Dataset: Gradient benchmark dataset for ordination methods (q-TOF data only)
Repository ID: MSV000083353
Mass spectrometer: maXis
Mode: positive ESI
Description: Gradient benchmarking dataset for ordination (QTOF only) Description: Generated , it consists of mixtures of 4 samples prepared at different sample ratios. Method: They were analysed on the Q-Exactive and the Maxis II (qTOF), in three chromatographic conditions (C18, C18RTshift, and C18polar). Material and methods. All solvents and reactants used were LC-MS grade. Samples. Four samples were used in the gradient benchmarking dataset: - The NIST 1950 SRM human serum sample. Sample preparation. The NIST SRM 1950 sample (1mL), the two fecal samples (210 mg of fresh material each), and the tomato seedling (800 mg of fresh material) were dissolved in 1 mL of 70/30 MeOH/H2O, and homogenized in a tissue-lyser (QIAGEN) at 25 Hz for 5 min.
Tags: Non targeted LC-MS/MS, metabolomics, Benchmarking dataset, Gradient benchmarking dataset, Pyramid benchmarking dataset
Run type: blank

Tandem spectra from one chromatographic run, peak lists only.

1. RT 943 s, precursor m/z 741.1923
"Peak","m/z","Intensity"
"1","149.0437","23"
"2","167.0548","35"
"3","225.0425","30"
"4","239.0949","39"
"5","281.0511","24"
"6","299.0605","100"
"7","300.0632","27"
"8","344.9756","22"
"9","359.0275","52"
"10","415.0415","19"

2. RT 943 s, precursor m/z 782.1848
"Peak","m/z","Intensity"
"1","225.0460","4"
"2","299.0621","7"
"3","300.0621","5"
"4","301.0599","7"
"5","355.0694","9"
"6","356.0721","8"
"7","357.0680","14"
"8","358.0691","6"
"9","361.0254","6"
"10","782.1878","100"

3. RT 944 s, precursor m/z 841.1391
"Peak","m/z","Intensity"
"1","467.0725","4"
"2","541.1192","5"
"3","781.0952","7"
"4","781.1868","100"
"5","782.1222","8"
"6","782.1889","84"
"7","783.1884","61"
"8","784.1815","31"
"9","785.1945","13"
"10","786.1743","4"

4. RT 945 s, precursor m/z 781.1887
"Peak","m/z","Intensity"
"1","224.0623","6"
"2","285.0116","8"
"3","299.0602","11"
"4","300.0613","9"
"5","355.0719","18"
"6","356.0707","14"
"7","357.0674","23"
"8","359.0311","9"
"9","361.0277","8"
"10","781.1885","100"

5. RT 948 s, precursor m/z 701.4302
"Peak","m/z","Intensity"
"1","139.0752","6"
"2","143.0343","4"
"3","190.1096","5"
"4","221.1163","5"
"5","387.3227","5"
"6","646.3846","5"
"7","671.3762","14"
"8","672.3231","5"
"9","672.3750","6"
"10","701.4326","100"

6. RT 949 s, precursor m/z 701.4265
"Peak","m/z","Intensity"
"1","261.1368","1"
"2","324.1541","1"
"3","497.2729","2"
"4","569.4592","1"
"5","671.3781","2"
"6","671.4191","2"
"7","672.3774","2"
"8","699.5435","1"
"9","701.4284","100"

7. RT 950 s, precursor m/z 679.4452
"Peak","m/z","Intensity"
"1","493.2520","53"
"2","495.2625","62"
"3","549.3106","77"
"4","550.3188","41"
"5","551.3261","59"
"6","552.3244","25"
"7","605.3759","100"
"8","606.3704","23"
"9","607.3878","54"
"10","661.4412","31"

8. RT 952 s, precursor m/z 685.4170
"Peak","m/z","Intensity"
"1","497.2799","100"

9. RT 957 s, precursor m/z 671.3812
"Peak","m/z","Intensity"
"1","133.0604","1"
"2","205.0451","1"
"3","239.1266","1"
"4","271.1113","1"
"5","447.2989","1"
"6","554.8757","1"
"7","669.3204","1"
"8","671.3844","100"

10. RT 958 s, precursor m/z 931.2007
"Peak","m/z","Intensity"
"1","163.0712","5"
"2","223.0564","5"
"3","273.0996","5"
"4","299.0436","5"
"5","356.0675","7"
"6","357.0699","7"
"7","359.0255","6"
"8","372.1009","6"
"9","431.0872","7"
"10","931.2029","100"

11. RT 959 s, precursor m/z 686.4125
"Peak","m/z","Intensity"
"1","123.0407","100"

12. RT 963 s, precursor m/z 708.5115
"Peak","m/z","Intensity"
"1","123.0397","10"
"2","439.2009","25"
"3","495.2626","93"
"4","496.2655","25"
"5","551.3305","100"
"6","552.3369","31"
"7","607.3868","57"
"8","608.3957","39"
"9","663.4634","35"
"10","664.4597","24"

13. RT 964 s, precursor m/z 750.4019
"Peak","m/z","Intensity"
"1","117.0889","4"
"2","497.2749","6"
"3","693.3567","4"
"4","709.3781","100"
"5","710.3826","56"
"6","711.3823","32"
"7","712.3674","12"
"8","713.3927","4"
"9","747.4467","5"
"10","750.4064","5"

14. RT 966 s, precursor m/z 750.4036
"Peak","m/z","Intensity"
"1","197.0729","3"
"2","647.4176","3"
"3","693.3445","9"
"4","694.3585","3"
"5","709.2800","3"
"6","709.3780","100"
"7","710.3811","40"
"8","711.2259","3"
"9","711.3785","61"
"10","712.3812","19"

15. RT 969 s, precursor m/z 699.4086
"Peak","m/z","Intensity"
"1","99.0810","3"
"2","136.1192","3"
"3","179.0633","4"
"4","195.1378","4"
"5","196.0990","3"
"6","223.0920","4"
"7","277.2492","4"
"8","326.2205","4"
"9","671.3901","4"
"10","699.4141","100"

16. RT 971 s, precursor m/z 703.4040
"Peak","m/z","Intensity"
"1","483.2285","8"
"2","495.2631","6"
"3","645.3626","12"
"4","646.3599","9"
"5","671.3856","80"
"6","672.3849","40"
"7","673.3834","8"
"8","685.4007","10"
"9","700.4154","43"
"10","701.4324","100"

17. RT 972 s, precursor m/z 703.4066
"Peak","m/z","Intensity"
"1","483.2255","9"
"2","645.3623","13"
"3","671.3825","100"
"4","672.3855","37"
"5","673.3834","7"
"6","685.4028","15"
"7","686.4073","6"
"8","700.4262","8"
"9","701.4277","35"
"10","703.4107","27"

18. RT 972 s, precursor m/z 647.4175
"Peak","m/z","Intensity"
"1","195.1008","10"
"2","423.1649","12"
"3","479.2373","50"
"4","535.2433","10"
"5","535.2935","80"
"6","536.2948","33"
"7","591.3575","100"
"8","592.3618","31"
"9","593.3627","10"
"10","647.4236","81"

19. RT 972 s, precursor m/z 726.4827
"Peak","m/z","Intensity"
"1","535.3004","5"
"2","591.3577","9"
"3","592.3539","4"
"4","647.4211","19"
"5","648.4263","10"
"6","685.4344","100"
"7","686.4385","42"
"8","687.4375","8"

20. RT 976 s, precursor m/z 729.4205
"Peak","m/z","Intensity"
"1","591.3583","4"
"2","647.4195","5"
"3","683.4212","5"
"4","684.4274","3"
"5","685.4332","100"
"6","686.4378","78"
"7","687.4465","23"
"8","729.4269","37"

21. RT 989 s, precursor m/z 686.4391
"Peak","m/z","Intensity"
"1","80.9505","2"
"2","123.0423","2"
"3","123.1158","2"
"4","139.0690","1"
"5","179.0669","2"
"6","300.0648","1"
"7","333.1985","2"
"8","460.3805","1"
"9","683.4132","2"
"10","686.4370","100"

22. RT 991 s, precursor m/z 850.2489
"Peak","m/z","Intensity"
"1","223.0630","26"
"2","281.0475","11"
"3","285.0099","25"
"4","299.0608","41"
"5","355.0696","100"
"6","356.0716","26"
"7","357.0699","13"
"8","359.0307","33"
"9","371.1013","38"
"10","429.0881","22"

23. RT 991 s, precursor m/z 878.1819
"Peak","m/z","Intensity"
"1","359.0571","40"
"2","433.0763","33"
"3","434.0772","12"
"4","467.1001","41"
"5","468.1064","10"
"6","541.1192","100"
"7","542.1215","52"
"8","543.1202","40"
"9","544.1209","8"
"10","616.1510","8"

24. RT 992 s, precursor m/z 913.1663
"Peak","m/z","Intensity"
"1","359.0513","4"
"2","855.0793","3"
"3","855.2067","100"
"4","856.2056","75"
"5","857.2031","61"
"6","858.2023","16"
"7","859.2092","4"

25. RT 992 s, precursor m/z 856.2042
"Peak","m/z","Intensity"
"1","299.0619","38"
"2","301.0573","37"
"3","355.0686","59"
"4","356.0688","66"
"5","357.0672","97"
"6","358.0702","54"
"7","361.0213","31"
"8","362.0256","31"
"9","373.0990","48"
"10","856.2064","100"

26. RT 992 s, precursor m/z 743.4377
"Peak","m/z","Intensity"
"1","189.0466","4"
"2","551.3182","5"
"3","670.4071","4"
"4","683.4199","8"
"5","685.4030","4"
"6","702.4099","15"
"7","741.4664","16"
"8","741.6008","5"
"9","743.4432","100"

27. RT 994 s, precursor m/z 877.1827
"Peak","m/z","Intensity"
"1","359.0563","37"
"2","433.0756","33"
"3","434.0743","13"
"4","467.1040","50"
"5","468.0965","9"
"6","541.1207","100"
"7","542.1199","53"
"8","543.1198","38"
"9","544.1193","10"
"10","615.1414","11"

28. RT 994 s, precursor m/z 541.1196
"Peak","m/z","Intensity"
"1","193.0808","5"
"2","256.2620","13"
"3","274.2722","5"
"4","283.2693","4"
"5","284.2878","10"
"6","301.0569","5"
"7","311.2936","7"
"8","346.9698","6"
"9","491.8048","5"
"10","541.1205","100"

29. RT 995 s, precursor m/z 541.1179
"Peak","m/z","Intensity"
"1","151.0448","4"
"2","256.2675","6"
"3","282.2828","5"
"4","284.2826","5"
"5","299.0604","3"
"6","301.0593","6"
"7","302.0600","4"
"8","311.2947","4"
"9","335.1188","3"
"10","541.1218","100"

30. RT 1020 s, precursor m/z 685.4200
"Peak","m/z","Intensity"
"1","123.0448","77"
"2","193.0822","85"
"3","197.0770","77"
"4","209.0758","100"
"5","261.0378","91"
"6","393.2246","93"
